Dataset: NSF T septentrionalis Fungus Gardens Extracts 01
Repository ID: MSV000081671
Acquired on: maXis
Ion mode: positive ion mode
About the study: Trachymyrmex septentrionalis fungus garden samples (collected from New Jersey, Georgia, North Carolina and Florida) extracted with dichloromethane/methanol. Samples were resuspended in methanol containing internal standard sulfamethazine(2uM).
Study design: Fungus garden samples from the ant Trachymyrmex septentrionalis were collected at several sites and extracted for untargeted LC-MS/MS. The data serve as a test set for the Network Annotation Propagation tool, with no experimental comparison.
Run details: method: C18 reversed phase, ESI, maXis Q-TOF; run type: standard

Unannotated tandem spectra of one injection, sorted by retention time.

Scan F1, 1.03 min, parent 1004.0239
Minor (0-5%) | 851.351
Intermediate (5-25%) | 852.471,944.985,921.997,817.582,846.603,945.124,945.036,946.064,807.637,907.026,758.266,862.617,846.962,944.429
Dominant (25-100%) | 943.996

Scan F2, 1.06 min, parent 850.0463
Intermediate (5-25%) | 619.117,584.677,811.005,650.778,517.162,505.782,789.997,289.007,631.773,569.797,810.012,207.093,697.830,657.782,649.788,575.838
Dominant (25-100%) | 808.001,809.011

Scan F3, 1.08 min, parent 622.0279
Intermediate (5-25%) | 481.052,416.430,271.934,456.991,323.848,365.002,432.919,349.968,477.993,451.498,188.992,497.071,380.901,410.875,433.939,476.010
Dominant (25-100%) | 622.030,540.003

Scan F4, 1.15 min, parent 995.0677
Intermediate (5-25%) | 223.092,314.054,748.867,453.449,647.727,789.009,678.775,922.188,709.843,615.813,635.884,680.665,594.872,690.149,924.031,472.965
Dominant (25-100%) | 922.009,923.017

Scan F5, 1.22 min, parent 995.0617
Minor (0-5%) | 676.844,710.912
Intermediate (5-25%) | 923.015,483.898,578.750,698.819,924.030,765.694,726.125,535.158,570.111,566.799,380.304,680.878,691.590,828.810,899.915
Dominant (25-100%) | 922.006

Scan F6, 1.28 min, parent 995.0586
Intermediate (5-25%) | 642.750,434.878,734.853,523.146,558.868,211.927,728.964,593.205,333.190,922.266,670.848,935.985,483.097,840.729,791.858,443.199
Dominant (25-100%) | 922.012,923.025

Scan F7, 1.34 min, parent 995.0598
Intermediate (5-25%) | 923.015,594.967,301.145,710.594,467.909,734.803,808.277,490.814,646.745,696.956,924.082,588.692,824.821,751.899,763.833,337.103,799.034
Dominant (25-100%) | 922.007

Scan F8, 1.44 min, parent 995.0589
Intermediate (5-25%) | 923.999,509.947,832.521,719.838,685.086,858.674,845.057,734.696,736.910,726.779,616.533,748.844,793.999,738.755,981.075,857.766
Dominant (25-100%) | 922.017,923.010

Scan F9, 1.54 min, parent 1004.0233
Intermediate (5-25%) | 922.022,945.022,445.895,760.580,359.025,751.685,881.985,801.779,866.534,769.072,871.997,753.166,672.659,764.913,634.806,720.768,557.778
Dominant (25-100%) | 943.991

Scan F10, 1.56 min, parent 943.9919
Minor (0-5%) | 624.807,789.149,243.106,739.853,847.719,558.772,434.931,679.751,746.803
Intermediate (5-25%) | 658.768,698.599,670.776,734.928,493.098,749.010,731.817,131.120
Dominant (25-100%) | 943.991

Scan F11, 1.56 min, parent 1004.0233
Intermediate (5-25%) | 897.073,824.314,669.769,682.700,830.629,674.859,875.835,762.804,888.894,669.662,487.034,797.005,845.958,655.219,946.004,702.734
Dominant (25-100%) | 943.986,944.990

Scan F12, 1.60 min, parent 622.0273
Minor (0-5%) | 456.021,474.890
Intermediate (5-25%) | 539.997,219.027,475.808,316.892,349.245,530.036,425.150,558.012,477.998,466.828,439.945,592.745,440.741,419.132
Dominant (25-100%) | 622.028

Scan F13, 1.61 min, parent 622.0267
Minor (0-5%) | 225.970,269.944,484.958,537.071,503.193,290.769,560.792,553.943,350.839,508.363,513.099,414.807,362.801
Intermediate (5-25%) | 540.013,353.952,428.984,401.043
Dominant (25-100%) | 622.027

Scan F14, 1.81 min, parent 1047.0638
Intermediate (5-25%) | 464.039,780.816,924.026,988.458,754.808,744.993,1012.951,594.935,588.936,903.546,833.743,766.662,810.333,923.003,987.085,754.107
Dominant (25-100%) | 922.006,944.003

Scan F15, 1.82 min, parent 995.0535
Intermediate (5-25%) | 564.708,923.140,824.812,414.945,644.691,708.834,645.763,727.829,985.465,756.694,713.713,781.057,786.795,928.195,923.999,810.949
Dominant (25-100%) | 922.005,923.012

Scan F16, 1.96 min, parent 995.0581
Intermediate (5-25%) | 922.997,923.054,745.778,744.995,944.024,772.633,922.328,779.634,691.990,698.884,883.533,430.668,744.705,674.785,772.840,620.849,751.933
Dominant (25-100%) | 922.002

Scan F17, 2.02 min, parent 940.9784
Dominant (25-100%) | 332.981,624.968,400.955,441.536,472.719,824.727,811.357,818.379,674.017,678.957,922.004,614.732,532.784,591.974,824.885,648.701,482.557,600.960

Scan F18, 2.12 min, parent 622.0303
Intermediate (5-25%) | 540.003,393.980,558.012,301.144,428.007,495.578,455.987,404.887,448.866,400.263,415.988,406.928,333.951,504.970,489.027,426.870,526.960
Dominant (25-100%) | 622.029

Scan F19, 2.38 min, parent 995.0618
Intermediate (5-25%) | 295.192,734.908,921.524,583.886,883.720,632.807,927.310,735.942,742.835,783.764,745.900,706.844,923.015,703.869,808.892,564.869,742.874
Dominant (25-100%) | 922.007

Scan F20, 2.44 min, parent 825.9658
Intermediate (5-25%) | 511.051,639.062,717.809,681.026,616.905,532.072,514.869,645.845,686.972,609.992,722.967,652.891,585.230,630.685,636.869,733.146,716.875
Dominant (25-100%) | 825.962

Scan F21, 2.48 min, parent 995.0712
Intermediate (5-25%) | 923.008,803.249,667.903,923.068,498.974,815.000,805.704,874.402,326.995,668.621,506.798,573.802,650.930,826.571,483.867,624.901,920.708
Dominant (25-100%) | 922.006

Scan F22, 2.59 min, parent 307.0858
Minor (0-5%) | 240.919
Intermediate (5-25%) | 213.114,186.033,214.124,241.171,164.994,272.035,261.078,196.082,242.124,204.177,290.012
Dominant (25-100%) | 241.110,307.086,204.042,184.008

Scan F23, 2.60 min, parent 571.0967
Minor (0-5%) | 303.068,363.015,279.092,311.024,294.011,308.978,226.025,344.995,320.088
Intermediate (5-25%) | 302.074,293.016
Dominant (25-100%) | 301.074

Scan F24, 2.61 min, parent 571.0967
Minor (0-5%) | 294.015,279.087,319.082,295.007,308.975,326.997,363.017,345.000,208.015,226.026,204.043,371.069
Intermediate (5-25%) | 302.076,293.012,303.070
Dominant (25-100%) | 301.073

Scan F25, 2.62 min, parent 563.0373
Intermediate (5-25%) | 311.030,365.012,308.983,326.047,363.011,276.988,295.011,326.987,560.983,287.161,434.492,294.028,304.158,467.955,294.008,371.070,421.013
Dominant (25-100%) | 293.016

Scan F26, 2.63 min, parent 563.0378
Minor (0-5%) | 205.045,311.021,313.117,317.048,453.036,505.005
Intermediate (5-25%) | 279.089,295.007,326.983,204.040,345.002,294.020,313.007,363.008,407.052,352.954,328.993
Dominant (25-100%) | 293.014

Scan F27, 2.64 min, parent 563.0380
Minor (0-5%) | 343.988,326.992,311.030,495.000,273.033,453.985,310.969,371.025,407.956,367.009
Intermediate (5-25%) | 294.019,344.997,271.031,295.009,308.978,363.014,279.091
Dominant (25-100%) | 293.014

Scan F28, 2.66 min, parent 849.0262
Minor (0-5%) | 598.022,304.073,580.002,599.003,580.993,294.018,808.992,279.118
Intermediate (5-25%) | 308.987,579.009,271.032,293.013,302.077,303.067,314.999,597.008
Dominant (25-100%) | 301.073,808.002

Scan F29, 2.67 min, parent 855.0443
Intermediate (5-25%) | 302.075,607.538,574.984,301.080,686.466,647.957,766.965,468.087,256.837,763.945,637.993,279.092,458.003,671.931,733.900,784.913
Dominant (25-100%) | 314.995,293.016

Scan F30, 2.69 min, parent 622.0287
Intermediate (5-25%) | 539.999,481.947,329.972,434.953,382.945,494.990,548.927,216.955,363.014,433.981,459.908,361.992,393.180,540.989,493.033,271.925,294.006
Dominant (25-100%) | 622.031

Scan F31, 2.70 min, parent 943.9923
Intermediate (5-25%) | 782.924,315.011,787.067,447.887,677.339,643.805,699.144,796.065,301.069,489.476,648.857,239.122,749.080,798.916,888.808,478.020,493.937
Dominant (25-100%) | 943.990

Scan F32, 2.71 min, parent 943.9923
Intermediate (5-25%) | 364.955,625.887,325.006,755.979,715.847,427.871,451.494,712.476,717.910,700.313,735.879,582.932,698.575,670.420,217.125,646.813,376.016
Dominant (25-100%) | 943.993

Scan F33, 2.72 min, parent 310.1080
Minor (0-5%) | 228.230,259.022,201.001
Intermediate (5-25%) | 239.090,210.058,182.060,282.143,210.084,213.165,228.051
Dominant (25-100%) | 238.085,282.073,310.109

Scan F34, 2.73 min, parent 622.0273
Intermediate (5-25%) | 307.972,488.213,319.015,419.102,371.003,444.862,483.883,323.893,293.971,314.997,471.198,578.905,582.774,400.958,459.809,435.902,390.857
Dominant (25-100%) | 622.023

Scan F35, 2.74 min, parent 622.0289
Intermediate (5-25%) | 540.008,559.010,487.866,347.231,532.957,422.894,356.095,202.913,428.862,600.870,313.847,413.979,476.951,252.947,465.940,527.956
Dominant (25-100%) | 622.034,478.000

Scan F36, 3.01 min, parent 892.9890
Intermediate (5-25%) | 287.019,307.004,467.981,468.975,531.930,379.004,648.966
Dominant (25-100%) | 626.990,624.991,625.993,606.987,608.978,646.976,482.987,628.978,285.016,627.990,376.994

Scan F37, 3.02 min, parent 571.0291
Minor (0-5%) | 289.018,267.010,219.045,191.961
Intermediate (5-25%) | 286.024,288.022
Dominant (25-100%) | 285.020,287.017

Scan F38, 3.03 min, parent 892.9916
Intermediate (5-25%) | 287.016,625.990,627.984,328.987,646.973,609.980,629.964,648.974,613.006,483.497,286.027
Dominant (25-100%) | 624.992,626.990,285.020,307.001,606.980,608.979,628.981

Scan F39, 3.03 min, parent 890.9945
Intermediate (5-25%) | 376.999,607.985,358.990,307.005,340.977,322.963,378.997,646.966,474.988,342.977,531.928
Dominant (25-100%) | 624.992,626.987,285.021,606.982,608.978,625.997,628.981

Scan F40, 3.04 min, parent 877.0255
Minor (0-5%) | 285.022,340.981,309.992,610.001,627.000,325.028,543.455,782.914,624.987,482.980,611.203,644.974,668.452,225.020
Intermediate (5-25%) | 308.004,609.011
Dominant (25-100%) | 307.003,308.997

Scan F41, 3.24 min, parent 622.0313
Dominant (25-100%) | 431.451,558.030,374.183,247.909,393.971,289.002,478.967,468.981,381.891,485.962,349.990,444.184,365.981,415.988,370.002,480.964,319.094,242.066

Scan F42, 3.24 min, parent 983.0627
Minor (0-5%) | 618.987,760.986,704.522
Intermediate (5-25%) | 757.047,459.976,585.192,475.842,423.924,430.098,471.965,762.907,943.963,660.741,645.818,672.723,921.934
Dominant (25-100%) | 922.007,923.016

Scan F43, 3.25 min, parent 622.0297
Minor (0-5%) | 463.702,396.889,329.989,388.919,452.204
Intermediate (5-25%) | 540.011,390.431,313.026,351.024,346.866,467.056,456.356,415.371,492.191,466.896,318.955,413.978
Dominant (25-100%) | 622.028

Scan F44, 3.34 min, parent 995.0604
Intermediate (5-25%) | 572.859,587.297,668.797,827.216,437.026,667.113,655.724,571.835,709.582,749.039,843.793,590.838,672.808,614.746,799.246,600.823,790.776
Dominant (25-100%) | 922.011

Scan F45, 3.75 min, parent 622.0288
Intermediate (5-25%) | 513.052,359.973,384.945,249.993,431.075,584.069,558.037,423.926,195.082,540.000,424.936,434.977,551.887,525.931,441.152,388.954,477.054
Dominant (25-100%) | 622.026

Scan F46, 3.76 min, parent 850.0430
Intermediate (5-25%) | 810.000,495.876,427.056,809.017,612.404,586.854,633.741,231.090,455.857,654.202,709.845,675.993,650.968,546.926,426.900,688.892,806.110
Dominant (25-100%) | 807.994

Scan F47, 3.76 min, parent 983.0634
Minor (0-5%) | 655.740
Intermediate (5-25%) | 923.015,923.062,640.847,744.478,761.095,401.944,542.858,648.084,434.955,402.935,741.024,840.011,784.688,722.772,800.711
Dominant (25-100%) | 922.010,924.004

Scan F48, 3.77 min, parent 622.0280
Intermediate (5-25%) | 540.007,413.975,559.017,376.992,208.968,397.028,406.455,507.055,368.014,330.984,441.998,461.784,393.974,529.718,476.008,536.205,329.012
Dominant (25-100%) | 622.027

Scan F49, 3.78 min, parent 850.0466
Intermediate (5-25%) | 705.003,809.462,526.841,488.924,338.978,455.896,672.870,715.905,316.915,808.998,689.966,695.976,734.942,485.292,678.032,540.817,688.876
Dominant (25-100%) | 808.000

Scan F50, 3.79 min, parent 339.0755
Intermediate (5-25%) | 218.028,255.081,337.098,248.972,185.135,257.243,202.037,319.202,334.080,246.084,302.884,252.907,321.056,257.073,251.073
Dominant (25-100%) | 339.077,201.050,273.100

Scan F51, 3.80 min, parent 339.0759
Intermediate (5-25%) | 202.061,305.225,310.109,294.074,337.210,229.062,323.152,257.060,218.242,257.102,322.201
Dominant (25-100%) | 339.077,201.050,218.022,273.096

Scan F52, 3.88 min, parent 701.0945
Minor (0-5%) | 335.048,336.071,350.032,584.980,659.108,389.047,408.054,505.990,661.164,269.885
Intermediate (5-25%) | 356.051,334.066,311.080,385.049,367.031,681.091
Dominant (25-100%) | 355.045,333.062

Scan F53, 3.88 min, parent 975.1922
Minor (0-5%) | 884.193,373.054,334.072,661.095,659.101,662.105,681.082,739.035,661.131,697.030,789.106,311.077,289.046,574.701
Intermediate (5-25%) | 333.063,356.049,357.044
Dominant (25-100%) | 355.044

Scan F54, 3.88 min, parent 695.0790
Intermediate (5-25%) | 661.095,349.033,367.035,407.035,403.005,385.224,513.080,369.064,312.082,423.008,504.008,355.042,648.275,174.037,662.137
Dominant (25-100%) | 659.099,385.052,660.105

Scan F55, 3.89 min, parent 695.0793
Intermediate (5-25%) | 368.037,333.076,367.042,560.915,316.928,349.027,379.001,593.487,311.083,404.953,487.964,629.025,388.145,385.137,611.089
Dominant (25-100%) | 659.102,385.046,660.102

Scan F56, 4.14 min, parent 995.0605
Intermediate (5-25%) | 562.007,840.668,717.043,860.059,552.713,346.767,289.919,432.450,669.703,700.232,882.880,723.845,489.842,992.500,807.057,924.038
Dominant (25-100%) | 922.007,923.014

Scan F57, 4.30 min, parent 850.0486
Minor (0-5%) | 532.232,575.499,720.990,806.274,715.077,541.731,606.515
Intermediate (5-25%) | 809.008,809.996,676.000,694.880,464.834,515.680,489.076,735.175,185.039,738.086
Dominant (25-100%) | 808.000

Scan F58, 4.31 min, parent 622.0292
Intermediate (5-25%) | 402.018,257.110,272.061,613.655,374.913,270.964,319.191,262.928,357.168,542.969,485.345,283.947,443.020,380.190,408.856,352.713,366.845
Dominant (25-100%) | 622.022

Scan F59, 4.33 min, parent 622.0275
Intermediate (5-25%) | 459.920,324.880,490.879,393.970,509.730,413.936,453.822,269.824,327.891,470.841,388.919,366.998,336.855,385.082,455.985,416.999
Dominant (25-100%) | 622.027,539.999

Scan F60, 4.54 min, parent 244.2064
Minor (0-5%) | 229.176
Intermediate (5-25%) | 227.032,232.981
Dominant (25-100%) | 244.203

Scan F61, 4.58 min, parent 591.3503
Minor (0-5%) | 218.108,191.091,178.079,280.194
Intermediate (5-25%) | 279.194,233.133,234.135
Dominant (25-100%) | 278.190

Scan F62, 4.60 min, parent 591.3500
Minor (0-5%) | 191.085,205.102,234.137,218.110,280.194
Intermediate (5-25%) | 279.194,233.132
Dominant (25-100%) | 278.190

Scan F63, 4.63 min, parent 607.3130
Intermediate (5-25%) | 179.093,226.973,548.207,233.128,396.995,279.192,427.891,554.679,234.139,588.758,352.949,557.091,292.943,307.072,351.058,452.919
Dominant (25-100%) | 278.190,191.087

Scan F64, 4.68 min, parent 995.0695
Intermediate (5-25%) | 756.695,226.082,771.718,877.937,754.358,225.182,636.750,190.058,511.948,590.975,684.987,665.267,924.017,652.738,838.418,847.853,923.890
Dominant (25-100%) | 922.011

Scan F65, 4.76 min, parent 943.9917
Intermediate (5-25%) | 389.799,548.966,486.947,787.385,617.979,428.168,482.842,607.794,877.042,545.179,639.870,772.710,701.211,781.959,678.924,801.855,492.923
Dominant (25-100%) | 943.994

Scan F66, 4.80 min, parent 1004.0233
Intermediate (5-25%) | 846.994,699.300,622.705,864.521,661.981,942.700,497.873,358.238,423.964,471.028,909.855,921.986,526.793,563.844,727.856,354.986,642.995
Dominant (25-100%) | 943.992

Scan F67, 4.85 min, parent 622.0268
Intermediate (5-25%) | 532.871,508.812,229.921,268.925
Dominant (25-100%) | 540.017,477.986,253.042,306.989,398.905,459.141,541.019,488.980,431.200,537.051,457.989,297.072,559.017,351.078

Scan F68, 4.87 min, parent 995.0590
Intermediate (5-25%) | 923.038,493.108,543.702,881.277,922.131,848.669,742.918,860.858,462.386,593.644,886.289,754.921,792.918,773.680,878.735,955.341,840.860
Dominant (25-100%) | 922.014

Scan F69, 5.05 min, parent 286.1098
Minor (0-5%) | 270.110
Intermediate (5-25%) | 286.108,212.105,184.115,185.119,213.118,228.940,263.098,239.052,268.175,284.286,268.337,241.105
Dominant (25-100%) | 268.097,269.103

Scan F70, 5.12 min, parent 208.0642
Dominant (25-100%) | 184.114,168.081

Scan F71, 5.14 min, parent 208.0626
Dominant (25-100%) | 184.112,196.556,185.119,187.548,182.061

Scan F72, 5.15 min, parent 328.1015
Minor (0-5%) | 319.240,216.131,298.068,319.138,304.299
Intermediate (5-25%) | 286.108,319.716,269.099,310.081,316.318,320.100,326.115,213.111,212.110,285.166
Dominant (25-100%) | 319.096,328.101,268.096

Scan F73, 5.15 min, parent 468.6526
Minor (0-5%) | 329.112,358.849,322.275,314.954,269.091
Intermediate (5-25%) | 320.101,323.116,319.200,343.039,286.828,402.090,268.098,364.097,379.997,319.749,468.652
Dominant (25-100%) | 328.102,319.097

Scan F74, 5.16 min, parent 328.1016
Minor (0-5%) | 204.052,319.330
Intermediate (5-25%) | 286.109,229.195,292.087,316.105,320.093,241.096,304.191,280.063,319.238,304.214,318.304,269.918
Dominant (25-100%) | 328.102,268.096,319.095
